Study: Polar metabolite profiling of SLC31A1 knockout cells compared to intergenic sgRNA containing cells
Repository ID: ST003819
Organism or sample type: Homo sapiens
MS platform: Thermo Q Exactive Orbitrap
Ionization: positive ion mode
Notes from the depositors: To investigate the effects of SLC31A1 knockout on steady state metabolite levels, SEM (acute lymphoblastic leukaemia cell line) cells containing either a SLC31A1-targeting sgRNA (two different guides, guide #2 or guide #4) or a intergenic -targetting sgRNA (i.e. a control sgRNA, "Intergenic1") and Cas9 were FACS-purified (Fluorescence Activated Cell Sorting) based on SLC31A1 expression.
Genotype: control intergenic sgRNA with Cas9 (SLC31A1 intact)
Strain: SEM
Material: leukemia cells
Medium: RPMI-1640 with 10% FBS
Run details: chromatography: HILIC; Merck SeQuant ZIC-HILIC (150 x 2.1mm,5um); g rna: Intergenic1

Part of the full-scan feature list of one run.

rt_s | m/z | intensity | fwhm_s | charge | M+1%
101 | 376.259 | 1.1e7 | 15 | 1 | 23
101 | 734.567 | 7.7e6 | 22 | - | -
101 | 746.567 | 7.6e6 | 23 | 1 | 48
101 | 746.604 | 5.3e6 | 22 | 1 | 43
101 | 785.586 | 4.2e6 | 17 | - | -
101 | 774.597 | 4.0e6 | 22 | 1 | 54
101 | 796.618 | 3.9e6 | 22 | - | -
101 | 768.587 | 2.4e6 | 20 | - | -
102 | 360.180 | 1.3e7 | 17 | 1 | 21
102 | 124.087 | 3.1e6 | 5 | - | -
102 | 763.597 | 2.7e6 | 22 | 1 | 24
103 | 393.285 | 1.8e7 | 15 | 1 | 23
103 | 752.556 | 3.2e6 | 26 | - | -
104 | 332.149 | 1.2e8 | 16 | - | -
104 | 442.037 | 1.7e7 | 10 | 1 | 20
104 | 704.576 | 6.3e6 | 22 | 1 | 31
104 | 149.053 | 5.6e6 | 15 | 1 | 11
104 | 470.068 | 3.1e6 | 15 | 1 | 20
104 | 207.174 | 2.3e6 | 22 | 1 | 19
105 | 474.009 | 7.1e6 | 13 | 1 | 21
106 | 149.060 | 7.7e8 | 17 | 1 | 11
106 | 315.122 | 2.0e8 | 16 | 1 | 21
106 | 118.065 | 5.4e7 | 19 | 1 | 10
106 | 77.038 | 4.9e6 | 17 | 1 | 6
107 | 105.033 | 2.6e7 | 15 | - | -
107 | 333.152 | 2.3e7 | 16 | 1 | 12
107 | 260.164 | 5.2e6 | 14 | - | -
107 | 265.179 | 3.1e6 | 17 | - | -
109 | 311.185 | 4.9e6 | 10 | 1 | 19
109 | 149.064 | 4.7e6 | 13 | - | -
109 | 149.010 | 2.4e6 | 9 | 1 | 14
110 | 149.066 | 6.0e6 | 16 | - | -
110 | 205.159 | 5.8e6 | 21 | 1 | 16
110 | 149.067 | 5.3e6 | 8 | - | -
112 | 239.128 | 1.0e7 | 9 | 1 | 11
112 | 337.104 | 3.3e6 | 24 | 1 | 22
113 | 228.196 | 2.7e6 | 22 | - | -
117 | 211.096 | 1.2e7 | 8 | 1 | 12
117 | 264.078 | 7.4e6 | 9 | 1 | 15
119 | 160.043 | 1.9e7 | 8 | 1 | 6
119 | 335.105 | 1.8e7 | 8 | 1 | 18
119 | 176.071 | 1.1e7 | 8 | 1 | 10
125 | 226.180 | 9.5e6 | 8 | 1 | 13
125 | 244.190 | 3.4e6 | 8 | 1 | 17
127 | 252.069 | 2.3e6 | 8 | 1 | 12
129 | 459.067 | 1.5e7 | 9 | 1 | 23
134 | 222.032 | 4.9e6 | 6 | 1 | 12
135 | 192.159 | 2.1e7 | 7 | 1 | 9
135 | 239.149 | 5.8e6 | 6 | 1 | 11
135 | 239.139 | 4.4e6 | 81 | - | -
135 | 445.052 | 2.7e6 | 6 | 1 | 24
136 | 153.102 | 7.2e6 | 8 | 1 | 8
136 | 137.071 | 4.3e6 | 9 | 1 | 7
141 | 171.113 | 7.3e6 | 19 | - | -
141 | 202.053 | 2.9e6 | 12 | 1 | 9
142 | 167.081 | 4.5e7 | 5 | - | -
142 | 212.095 | 1.8e7 | 144 | 1 | 8
142 | 195.123 | 6.0e6 | 12 | 1 | 8
142 | 213.087 | 2.3e6 | 14 | - | -
143 | 114.091 | 3.5e6 | 12 | 1 | 7
144 | 139.087 | 6.5e6 | 12 | 1 | 8
144 | 121.076 | 2.8e6 | 12 | 1 | 4
148 | 167.081 | 1.0e8 | 9 | 1 | 9
149 | 149.071 | 1.0e7 | 13 | 1 | 8
149 | 168.066 | 4.2e6 | 13 | 1 | 8
149 | 181.026 | 3.6e6 | 10 | 1 | 6
150 | 171.113 | 8.7e6 | 9 | - | -
151 | 169.097 | 5.7e6 | 5 | - | -
151 | 104.071 | 2.9e6 | 61 | - | -
152 | 172.133 | 4.1e6 | 18 | 1 | 10
154 | 185.092 | 6.4e6 | 14 | 1 | 9
156 | 125.071 | 1.4e7 | 15 | 1 | 6
159 | 95.060 | 4.9e6 | 9 | 1 | 5
159 | 151.096 | 3.0e6 | 10 | 1 | 6
163 | 169.097 | 1.6e7 | 12 | - | -
163 | 198.076 | 4.9e6 | 25 | 1 | 11
164 | 187.060 | 3.6e7 | 14 | 1 | 9
164 | 157.097 | 3.3e6 | 12 | 1 | 8
164 | 140.034 | 3.1e6 | 12 | 1 | 6
166 | 197.092 | 6.3e6 | 15 | 1 | 9
168 | 111.055 | 3.1e6 | 10 | 1 | 8
169 | 169.097 | 2.6e7 | 9 | 1 | 9
171 | 155.081 | 1.7e8 | 7 | - | -
171 | 138.055 | 5.3e6 | 12 | 1 | 8
172 | 157.061 | 3.4e6 | 12 | 1 | 7
173 | 182.092 | 2.5e6 | 12 | 1 | 9
174 | 83.060 | 2.0e7 | 5 | 1 | 5
174 | 141.066 | 3.4e6 | 7 | - | -
176 | 221.056 | 9.8e6 | 13 | 1 | 10
176 | 155.076 | 3.2e6 | 6 | - | -
177 | 83.060 | 2.3e7 | 5 | 1 | 4
177 | 212.055 | 1.3e7 | 14 | 1 | 11
178 | 155.081 | 4.6e8 | 9 | 1 | 8
178 | 137.071 | 5.7e7 | 14 | 1 | 7
178 | 156.079 | 3.0e6 | 13 | 1 | 8
178 | 109.076 | 2.3e6 | 21 | 1 | 11
179 | 196.060 | 3.4e6 | 15 | 1 | 10
179 | 178.097 | 3.2e6 | 14 | 1 | 10
180 | 144.982 | 1.8e7 | 5 | - | -
180 | 83.060 | 1.5e7 | 7 | - | -
180 | 123.055 | 7.8e6 | 20 | 1 | 8
180 | 209.092 | 7.2e6 | 13 | 1 | 10
180 | 228.086 | 5.3e6 | 15 | 1 | 10
180 | 118.086 | 4.1e6 | 176 | - | -
180 | 159.076 | 3.5e6 | 13 | - | -
180 | 179.081 | 2.4e6 | 21 | 1 | 10
181 | 227.102 | 3.6e6 | 20 | 1 | 11
181 | 191.081 | 2.9e6 | 13 | - | -
185 | 184.060 | 4.2e6 | 15 | - | -
186 | 144.982 | 2.8e7 | 13 | 1 | 4
186 | 233.915 | 8.5e6 | 12 | 1 | 5
186 | 324.845 | 2.5e6 | 10 | - | -
187 | 324.064 | 6.4e6 | 15 | 1 | 16
187 | 168.065 | 4.8e6 | 16 | 1 | 9
187 | 417.020 | 4.7e6 | 17 | 1 | 21
187 | 199.108 | 3.0e6 | 25 | 1 | 12
188 | 120.066 | 3.1e6 | 14 | - | -
189 | 167.081 | 7.1e6 | 7 | - | -
191 | 141.066 | 2.0e7 | 15 | 1 | 7
195 | 113.071 | 4.3e7 | 10 | 1 | 6
195 | 126.055 | 1.4e7 | 12 | 1 | 6
195 | 95.060 | 4.6e6 | 10 | 1 | 5
196 | 146.081 | 4.0e6 | 10 | 1 | 7
196 | 88.076 | 2.8e6 | 13 | - | -
197 | 187.071 | 3.1e6 | 12 | 1 | 9
197 | 198.076 | 3.0e6 | 29 | 1 | 10
197 | 190.097 | 2.4e6 | 12 | 1 | 11
200 | 183.077 | 2.7e6 | 20 | 1 | 9
201 | 139.087 | 1.1e7 | 5 | - | -
201 | 217.071 | 8.1e6 | 16 | 1 | 9
201 | 201.087 | 3.8e6 | 26 | 1 | 10
204 | 137.071 | 1.8e7 | 13 | 1 | 8
204 | 139.087 | 1.4e7 | 8 | 1 | 8
204 | 121.076 | 1.1e7 | 17 | 1 | 6
204 | 185.083 | 4.4e6 | 10 | - | -
207 | 124.087 | 8.3e6 | 5 | - | -
207 | 127.039 | 7.0e6 | 15 | - | -
207 | 289.091 | 4.2e6 | 16 | 1 | 15
208 | 208.082 | 4.9e6 | 13 | 1 | 6
208 | 343.130 | 4.9e6 | 14 | 1 | 18
209 | 207.074 | 6.8e6 | 13 | 1 | 8
210 | 185.092 | 6.5e8 | 22 | 1 | 9
210 | 193.078 | 4.2e6 | 11 | 1 | 11
211 | 167.081 | 6.9e7 | 11 | 1 | 0
211 | 149.071 | 2.4e7 | 15 | 1 | 8
211 | 168.085 | 6.1e6 | 18 | 1 | 3
211 | 120.068 | 4.7e6 | 13 | 1 | 9
211 | 186.089 | 4.4e6 | 22 | 1 | 5
214 | 127.087 | 2.8e7 | 14 | 1 | 6
214 | 114.068 | 2.3e6 | 6 | - | -
215 | 239.102 | 3.1e6 | 19 | - | -
216 | 124.087 | 1.2e7 | 3 | - | -
216 | 221.092 | 7.0e6 | 15 | - | -
217 | 170.081 | 5.6e6 | 21 | 1 | 10
217 | 257.113 | 2.8e6 | 19 | 1 | 14
218 | 113.071 | 3.7e8 | 8 | 1 | 6
218 | 95.060 | 2.0e7 | 13 | 1 | 6
218 | 171.076 | 9.5e6 | 16 | - | -
218 | 232.154 | 9.4e6 | 17 | 1 | 13
222 | 174.076 | 7.7e6 | 5 | - | -
224 | 466.907 | 4.2e6 | 28 | - | -
225 | 171.076 | 4.9e7 | 6 | - | -
225 | 99.055 | 3.5e7 | 11 | 1 | 5
225 | 168.065 | 9.4e6 | 8 | 1 | 9
225 | 81.045 | 4.2e6 | 7 | 1 | 6
227 | 143.081 | 4.0e7 | 14 | 1 | 7
227 | 477.950 | 1.0e7 | 49 | - | -
227 | 878.876 | 3.0e6 | 23 | - | -
228 | 174.076 | 1.7e7 | 10 | 1 | 7
228 | 450.933 | 1.4e7 | 26 | 1 | 14
228 | 125.071 | 9.8e6 | 14 | 1 | 6
228 | 873.920 | 5.2e6 | 23 | - | -
230 | 114.074 | 2.9e6 | 8 | - | -
230 | 144.066 | 2.4e6 | 21 | 1 | 9
231 | 171.076 | 7.4e7 | 13 | 1 | 8
232 | 153.066 | 5.6e6 | 10 | - | -
233 | 155.045 | 2.4e6 | 15 | - | -
234 | 162.076 | 2.1e7 | 14 | 1 | 7
235 | 445.977 | 1.9e8 | 42 | 1 | 18
235 | 410.940 | 5.3e6 | 41 | 1 | 15
235 | 448.976 | 4.0e6 | 40 | - | -
235 | 212.055 | 3.1e6 | 26 | 1 | 12
236 | 153.066 | 7.2e6 | 5 | 1 | 9
241 | 447.973 | 2.4e7 | 42 | - | -
241 | 228.087 | 3.6e6 | 32 | 1 | 11
246 | 176.092 | 7.5e6 | 15 | 1 | 8
246 | 213.087 | 3.4e6 | 16 | - | -
248 | 157.097 | 1.3e7 | 18 | 1 | 9
248 | 203.055 | 4.6e6 | 18 | 1 | 9
248 | 204.087 | 3.8e6 | 41 | 1 | 9
248 | 81.045 | 2.9e6 | 7 | 1 | 5
249 | 99.055 | 4.2e6 | 16 | - | -
250 | 174.076 | 1.4e7 | 5 | - | -
251 | 138.055 | 1.6e7 | 10 | 1 | 8
251 | 156.065 | 1.3e7 | 11 | 1 | 7
251 | 257.077 | 4.7e6 | 48 | 1 | 13
255 | 139.050 | 2.4e6 | 25 | - | -
256 | 174.076 | 1.7e7 | 10 | 1 | 8
259 | 143.074 | 2.7e6 | 8 | - | -
261 | 162.076 | 3.3e7 | 15 | 1 | 6
